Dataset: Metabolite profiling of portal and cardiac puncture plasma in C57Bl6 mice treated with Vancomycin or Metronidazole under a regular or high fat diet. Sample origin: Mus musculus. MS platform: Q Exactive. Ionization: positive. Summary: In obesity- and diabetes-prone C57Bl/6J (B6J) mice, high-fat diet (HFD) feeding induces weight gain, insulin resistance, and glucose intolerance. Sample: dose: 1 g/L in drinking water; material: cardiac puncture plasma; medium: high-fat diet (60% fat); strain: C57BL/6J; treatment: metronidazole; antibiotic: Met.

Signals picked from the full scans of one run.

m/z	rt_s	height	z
102.054	492	2.7e5	-
124.086	492	2.0e5	-
101.070	492	2.3e6	-
207.013	492	1.4e6	-
337.107	492	6.5e5	-
170.055	492	5.6e5	-
139.122	492	3.3e5	-
191.039	492	3.0e6	-
187.029	492	2.7e6	1
148.073	492	2.1e6	1
70.065	492	1.4e6	-
315.125	492	1.4e6	1
247.165	492	1.2e6	1
171.075	492	8.7e5	-
244.585	492	8.3e5	2
527.139	492	6.1e5	-
391.281	492	2.6e5	-
127.049	492	2.5e5	-
154.097	492	2.0e5	-
219.096	493	3.0e5	-
526.120	493	2.8e5	-
129.065	493	2.2e5	-
161.091	493	2.0e5	-
695.186	493	1.7e5	-
168.005	493	5.9e5	-
153.034	493	3.3e5	-
186.028	493	3.0e5	-
171.061	493	4.0e5	-
160.018	493	1.8e5	-
70.065	494	2.4e6	-
132.101	494	8.2e5	-
203.138	494	7.8e5	-
192.042	494	1.9e5	-
117.067	494	3.0e5	-
375.062	494	2.9e5	-
239.147	494	2.7e5	-
534.293	494	2.5e5	-
269.693	494	1.7e5	-
71.068	495	2.0e5	-
506.204	495	2.8e5	-
